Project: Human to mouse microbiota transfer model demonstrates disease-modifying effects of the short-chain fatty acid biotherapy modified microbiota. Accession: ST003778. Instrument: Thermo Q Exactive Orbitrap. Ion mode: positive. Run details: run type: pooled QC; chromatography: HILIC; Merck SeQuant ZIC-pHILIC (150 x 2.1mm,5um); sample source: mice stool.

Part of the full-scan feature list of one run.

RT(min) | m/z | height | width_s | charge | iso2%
20.71 | 104.0999 | 1.0e6 | 15 | - | -
20.72 | 281.1502 | 2.3e6 | 17 | 1 | -
20.72 | 355.1867 | 1.5e6 | 42 | - | -
20.72 | 409.2447 | 1.1e6 | 22 | - | -
20.72 | 104.1157 | 1.0e6 | 17 | - | -
20.74 | 324.1917 | 2.5e6 | 38 | - | -
20.75 | 258.1554 | 4.5e6 | 23 | 1 | -
20.78 | 416.2040 | 4.6e6 | 29 | 1 | -
20.78 | 316.1618 | 2.6e6 | 24 | - | -
20.78 | 361.1763 | 1.2e6 | 19 | - | -
20.78 | 333.1773 | 1.1e6 | 26 | - | -
20.80 | 120.1022 | 2.6e6 | 24 | - | -
20.80 | 332.1694 | 1.8e6 | 26 | - | -
20.80 | 326.1710 | 1.3e6 | 13 | - | -
20.82 | 116.1072 | 5.1e6 | 23 | - | -
20.82 | 411.2359 | 4.2e6 | 12 | 1 | -
20.82 | 200.1400 | 3.4e6 | 20 | - | -
20.82 | 265.1763 | 1.3e6 | 22 | - | -
20.82 | 249.1828 | 1.1e6 | 18 | - | -
20.83 | 250.1557 | 2.9e6 | 19 | 1 | -
20.85 | 371.1814 | 2.0e6 | 55 | - | -
20.85 | 156.1499 | 1.9e6 | 150 | - | -
20.85 | 147.1132 | 1.9e6 | 20 | - | -
20.86 | 357.2250 | 5.6e6 | 12 | 1 | -
20.86 | 123.0919 | 4.7e6 | 37 | - | -
20.86 | 283.1656 | 3.8e6 | 33 | - | -
20.86 | 287.6695 | 3.7e6 | 15 | - | -
20.86 | 355.2347 | 2.4e6 | 12 | 1 | -
20.86 | 370.1976 | 2.4e6 | 29 | - | -
20.86 | 165.1027 | 1.9e6 | 64 | - | -
20.86 | 272.1972 | 1.8e6 | 20 | - | -
20.86 | 255.6558 | 1.4e6 | 15 | - | -
20.88 | 401.2417 | 5.0e6 | 8 | 1 | -
20.88 | 352.1871 | 4.1e6 | 24 | - | -
20.88 | 270.1442 | 3.9e6 | 17 | 1 | -
20.88 | 413.2519 | 2.7e6 | 15 | - | -
20.88 | 301.1880 | 1.9e6 | 20 | - | -
20.88 | 336.1739 | 1.3e6 | 12 | - | -
20.88 | 278.1869 | 1.2e6 | 24 | - | -
20.88 | 263.1393 | 1.2e6 | 15 | - | -
20.89 | 431.2618 | 1.9e6 | 14 | - | -
20.89 | 402.2215 | 1.8e6 | 12 | - | -
20.93 | 298.1886 | 5.4e6 | 13 | 1 | -
20.93 | 117.1025 | 1.6e6 | 17 | - | -
20.94 | 347.1819 | 5.6e6 | 15 | - | -
20.94 | 359.2009 | 2.3e6 | 28 | - | -
20.94 | 399.1752 | 1.7e6 | 24 | - | -
20.94 | 284.1604 | 1.2e6 | 24 | - | -
20.96 | 274.2130 | 4.3e6 | 13 | 1 | -
20.96 | 323.1598 | 2.5e6 | 15 | - | -
20.96 | 327.2042 | 2.1e6 | 10 | - | -
20.96 | 216.1348 | 1.5e6 | 13 | - | -
20.96 | 527.2359 | 1.4e6 | 11 | 1 | -
20.96 | 138.1120 | 1.3e6 | 9 | - | -
20.96 | 471.2195 | 1.1e6 | 15 | - | -
20.96 | 464.2358 | 1.1e6 | 13 | - | -
20.96 | 270.1933 | 1.1e6 | 33 | - | -
20.97 | 150.1129 | 1.8e6 | 21 | - | -
20.97 | 303.1680 | 1.6e6 | 16 | - | -
20.97 | 417.2457 | 1.1e6 | 15 | 1 | -
20.99 | 362.2042 | 3.3e6 | 15 | - | -
20.99 | 373.1971 | 2.6e6 | 17 | - | -
20.99 | 391.2161 | 1.3e6 | 17 | - | -
20.99 | 455.2435 | 1.2e6 | 11 | 1 | -
20.99 | 228.1705 | 1.1e6 | 24 | - | -
21.00 | 258.1443 | 1.1e6 | 10 | - | -
21.02 | 341.1711 | 3.4e6 | 20 | 1 | -
21.02 | 224.1405 | 3.2e6 | 14 | 1 | -
21.02 | 444.2343 | 1.6e6 | 10 | - | -
21.02 | 302.1432 | 1.1e6 | 8 | - | -
21.04 | 384.2273 | 3.2e6 | 24 | 1 | -
21.04 | 266.1241 | 1.3e6 | 22 | - | -
21.05 | 285.1450 | 4.1e6 | 70 | - | -
21.05 | 429.2466 | 3.5e6 | 17 | 1 | -
21.07 | 224.1303 | 2.3e6 | 26 | - | -
21.07 | 297.1448 | 2.2e6 | 25 | 1 | -
21.08 | 325.1885 | 1.9e6 | 20 | - | -
21.13 | 262.1556 | 2.5e6 | 29 | - | -
21.13 | 244.1656 | 1.8e6 | 18 | - | -
21.13 | 106.0865 | 1.7e6 | 18 | - | -
21.13 | 265.1123 | 1.7e6 | 37 | - | -
21.14 | 166.1078 | 2.4e6 | 28 | - | -
21.14 | 134.1178 | 2.2e6 | 23 | - | -
21.14 | 130.0865 | 2.1e6 | 40 | - | -
21.14 | 317.0975 | 2.1e6 | 14 | 1 | -
21.16 | 340.1874 | 4.8e6 | 14 | - | -
21.16 | 386.1921 | 2.2e6 | 18 | - | -
21.16 | 327.1555 | 2.1e6 | 32 | - | -
21.16 | 92.0708 | 2.0e6 | 22 | - | -
21.16 | 338.1715 | 1.2e6 | 23 | - | -
21.18 | 324.1565 | 1.6e6 | 17 | - | -
21.19 | 377.1927 | 1.3e6 | 31 | - | -
21.21 | 374.1927 | 4.7e6 | 14 | 1 | -
21.21 | 215.1290 | 1.6e6 | 21 | - | -
21.21 | 341.1903 | 1.0e6 | 10 | - | -
21.22 | 368.1818 | 2.7e6 | 16 | 1 | -
21.24 | 239.1196 | 1.4e6 | 15 | - | -
21.24 | 273.1566 | 1.2e6 | 14 | - | -
21.24 | 221.1501 | 1.1e6 | 10 | - | -
21.25 | 136.0972 | 3.9e6 | 21 | - | -
21.25 | 383.1940 | 2.7e6 | 17 | 1 | -
21.25 | 279.1549 | 1.8e6 | 24 | - | -
21.25 | 230.1504 | 1.1e6 | 18 | - | -
21.27 | 244.1383 | 3.9e6 | 29 | - | -
21.27 | 296.1610 | 2.2e6 | 15 | 1 | -
21.29 | 417.1867 | 5.0e6 | 18 | 1 | -
21.29 | 347.1946 | 4.1e6 | 18 | 1 | -
21.29 | 398.1924 | 3.8e6 | 33 | - | -
21.29 | 163.1082 | 2.3e6 | 13 | - | -
21.29 | 275.1511 | 1.8e6 | 20 | - | -
21.29 | 202.1446 | 1.5e6 | 20 | - | -
21.29 | 330.1728 | 1.4e6 | 11 | - | -
21.30 | 359.1816 | 3.3e6 | 27 | - | -
21.30 | 425.1920 | 3.3e6 | 24 | - | -
21.30 | 404.2028 | 2.6e6 | 10 | - | -
21.30 | 437.2248 | 2.5e6 | 21 | 1 | -
21.30 | 465.2094 | 1.5e6 | 26 | - | -
21.30 | 188.1400 | 1.4e6 | 17 | - | -
21.32 | 387.1765 | 1.2e6 | 37 | - | -
21.33 | 416.1551 | 2.0e6 | 19 | - | -
21.33 | 442.1994 | 1.6e6 | 14 | - | -
21.35 | 191.1397 | 1.3e6 | 13 | - | -
21.36 | 335.1720 | 2.1e6 | 24 | 1 | -
21.38 | 123.0406 | 3.5e6 | 381 | - | -
21.38 | 331.1498 | 2.5e6 | 20 | - | -
21.40 | 260.1973 | 4.4e6 | 14 | 1 | -
21.41 | 415.1719 | 1.6e6 | 24 | - | -
21.41 | 214.1554 | 1.4e6 | 17 | - | -
21.41 | 407.2033 | 1.3e6 | 18 | - | -
21.43 | 381.1874 | 3.2e6 | 24 | - | -
21.43 | 115.0868 | 1.4e6 | 12 | - | -
21.43 | 359.1621 | 1.3e6 | 10 | - | -
21.44 | 116.0708 | 4.8e6 | 13 | 1 | -
21.44 | 236.1764 | 3.2e6 | 24 | 1 | -
21.44 | 195.1135 | 2.5e6 | 30 | 1 | -
21.44 | 437.1405 | 2.1e6 | 16 | - | -
21.44 | 330.1756 | 1.8e6 | 12 | - | -
21.44 | 357.1656 | 1.4e6 | 21 | - | -
21.44 | 228.1460 | 1.1e6 | 11 | - | -
21.46 | 327.2034 | 3.1e6 | 18 | - | -
21.46 | 259.1408 | 2.5e6 | 17 | - | -
21.46 | 132.1022 | 1.9e6 | 19 | - | -
21.46 | 146.1656 | 1.7e6 | 88 | - | -
21.46 | 229.1550 | 1.3e6 | 12 | - | -
21.46 | 405.1871 | 1.3e6 | 32 | - | -
21.47 | 97.9915 | 4.8e6 | 177 | - | -
21.47 | 389.1925 | 3.0e6 | 14 | - | -
21.47 | 141.1138 | 1.6e6 | 62 | - | -
21.47 | 177.1238 | 1.2e6 | 13 | - | -
21.51 | 197.1291 | 5.0e6 | 30 | 1 | -
21.51 | 318.1770 | 2.0e6 | 24 | - | -
21.51 | 237.1241 | 1.3e6 | 31 | - | -
21.52 | 182.1029 | 5.6e6 | 43 | - | -
21.52 | 390.1890 | 1.4e6 | 12 | - | -
21.52 | 290.1555 | 1.2e6 | 17 | - | -
21.54 | 229.1663 | 2.4e6 | 15 | - | -
21.54 | 303.1192 | 1.7e6 | 14 | - | -
21.54 | 302.1436 | 1.4e6 | 17 | - | -
21.54 | 361.1679 | 1.3e6 | 30 | - | -
21.55 | 194.1393 | 1.1e6 | 18 | - | -
21.57 | 311.1415 | 1.7e6 | 15 | - | -
21.57 | 363.1528 | 1.1e6 | 20 | - | -
21.58 | 329.1521 | 3.2e6 | 15 | 1 | -
21.58 | 419.2147 | 1.1e6 | 15 | - | -
21.60 | 321.1667 | 1.9e6 | 19 | - | -
21.60 | 406.1334 | 1.6e6 | 14 | - | -
21.60 | 448.2090 | 1.1e6 | 42 | - | -
21.62 | 164.1286 | 4.1e6 | 21 | 1 | -
21.62 | 454.2040 | 2.6e6 | 28 | - | -
21.62 | 238.1357 | 2.5e6 | 12 | 2 | -
21.62 | 375.1754 | 1.7e6 | 39 | - | -
21.63 | 343.1985 | 4.0e6 | 17 | 1 | -
21.63 | 122.0812 | 1.6e6 | 26 | - | -
21.63 | 186.1244 | 1.4e6 | 18 | - | -
21.63 | 400.1892 | 1.3e6 | 14 | - | -
21.63 | 303.2138 | 1.1e6 | 14 | - | -
21.63 | 303.1271 | 1.0e6 | 15 | - | -
21.65 | 393.1876 | 1.9e6 | 20 | - | -
21.66 | 252.1347 | 3.2e6 | 15 | 1 | -
21.66 | 423.1983 | 2.6e6 | 15 | 1 | -
21.66 | 192.6164 | 1.2e6 | 14 | - | -
21.68 | 274.1397 | 3.2e6 | 34 | - | -
21.68 | 167.1184 | 2.6e6 | 20 | 1 | -
21.68 | 273.1568 | 1.2e6 | 13 | - | -
21.71 | 162.0765 | 4.7e6 | 37 | - | -
21.71 | 254.1503 | 2.0e6 | 17 | - | -
21.71 | 144.1023 | 1.5e6 | 15 | - | -
21.73 | 276.1561 | 3.4e6 | 51 | - | -
21.74 | 354.1818 | 2.5e6 | 55 | - | -
21.74 | 481.2037 | 2.3e6 | 17 | 1 | -
21.74 | 266.1241 | 1.1e6 | 33 | - | -
21.76 | 181.1341 | 4.2e6 | 20 | 1 | -
21.76 | 211.1448 | 1.8e6 | 18 | - | -
21.77 | 152.0921 | 2.3e6 | 28 | - | -
21.77 | 260.1496 | 1.8e6 | 34 | - | -
21.79 | 117.1025 | 2.0e6 | 21 | - | -
21.84 | 214.1084 | 1.5e6 | 22 | 1 | -
21.84 | 216.1349 | 1.2e6 | 23 | - | -
21.87 | 290.1434 | 1.4e6 | 17 | - | -
21.90 | 453.1352 | 1.3e6 | 21 | 1 | -
